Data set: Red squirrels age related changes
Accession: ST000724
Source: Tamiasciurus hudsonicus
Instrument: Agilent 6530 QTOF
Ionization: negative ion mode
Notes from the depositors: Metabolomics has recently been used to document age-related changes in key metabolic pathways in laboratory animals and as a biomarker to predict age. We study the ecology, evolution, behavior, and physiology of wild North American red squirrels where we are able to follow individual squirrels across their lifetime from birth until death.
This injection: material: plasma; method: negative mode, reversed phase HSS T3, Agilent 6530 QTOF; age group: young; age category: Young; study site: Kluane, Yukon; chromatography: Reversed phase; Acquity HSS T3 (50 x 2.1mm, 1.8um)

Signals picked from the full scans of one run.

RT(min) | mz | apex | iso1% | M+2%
28.23 | 184.906 | 1.2e3 | - | -
28.26 | 249.843 | 1.3e3 | - | -
28.29 | 201.885 | 1.2e3 | - | -
28.33 | 712.646 | 6.0e3 | 49 | 15
28.33 | 796.591 | 2.5e3 | 52 | -
28.34 | 900.668 | 1.2e3 | 59 | -
28.35 | 188.902 | 1.6e3 | - | -
28.35 | 180.973 | 1.5e3 | - | -
28.36 | 284.877 | 1.7e3 | - | -
28.36 | 182.900 | 1.2e3 | - | -
28.37 | 801.600 | 2.3e3 | - | -
28.40 | 102.943 | 2.6e3 | - | -
28.43 | 174.880 | 1.2e3 | - | -
28.45 | 824.607 | 1.6e3 | - | -
28.45 | 780.581 | 1.5e3 | 68 | 35
28.48 | 764.569 | 2.1e3 | 55 | -
28.58 | 101.025 | 2.6e3 | - | -
28.60 | 138.895 | 1.3e3 | - | -
28.61 | 201.884 | 1.2e3 | - | -
28.62 | 164.924 | 1.9e3 | - | -
28.64 | 138.894 | 1.6e3 | - | -
28.65 | 888.573 | 1.2e3 | - | -
28.69 | 792.579 | 1.7e3 | - | -
28.69 | 847.552 | 1.5e3 | - | -
28.70 | 159.948 | 1.3e3 | - | -
28.71 | 738.508 | 1.2e3 | - | -
28.73 | 101.025 | 2.4e3 | - | -
28.74 | 284.878 | 1.8e3 | - | -
28.75 | 102.945 | 2.6e3 | - | -
28.89 | 164.923 | 1.7e3 | - | -
28.90 | 138.896 | 1.5e3 | - | -
28.91 | 201.887 | 1.4e3 | - | -
28.91 | 184.909 | 1.2e3 | - | -
28.95 | 135.896 | 2.0e3 | - | -
28.98 | 249.844 | 1.3e3 | - | -
28.99 | 230.871 | 2.2e3 | - | -
29.00 | 218.959 | 1.5e3 | - | -
29.01 | 201.885 | 1.2e3 | - | -
29.02 | 810.530 | 1.3e3 | - | -
29.05 | 184.909 | 1.2e3 | - | -
29.06 | 284.878 | 1.8e3 | 28 | -
29.09 | 218.957 | 1.7e3 | - | -
29.09 | 132.869 | 1.6e3 | - | -
29.13 | 102.943 | 2.7e3 | - | -
29.15 | 159.946 | 1.3e3 | - | -
29.15 | 782.597 | 1.3e3 | 53 | -
29.16 | 259.870 | 1.2e3 | - | -
29.23 | 672.608 | 1.1e3 | 59 | -
29.24 | 812.608 | 2.4e3 | - | -
29.25 | 102.944 | 2.6e3 | - | -
29.25 | 768.581 | 2.6e3 | 67 | -
29.25 | 230.872 | 1.6e3 | - | -
29.27 | 813.611 | 1.5e3 | 29 | -
29.35 | 914.685 | 2.4e3 | 58 | 27
29.35 | 138.894 | 1.4e3 | - | -
29.35 | 102.945 | 2.9e3 | - | -
29.37 | 218.958 | 1.3e3 | - | -
29.40 | 230.874 | 1.7e3 | - | -
29.46 | 230.871 | 1.9e3 | - | -
29.49 | 255.230 | 1.2e3 | - | -
29.52 | 138.896 | 1.3e3 | - | -
29.55 | 778.585 | 2.9e3 | 52 | -
29.55 | 164.924 | 2.0e3 | - | -
29.60 | 138.893 | 1.5e3 | - | -
29.62 | 230.874 | 1.3e3 | - | -
29.71 | 102.944 | 2.7e3 | - | -
29.72 | 806.598 | 1.3e3 | - | -
29.79 | 138.895 | 1.1e3 | - | -
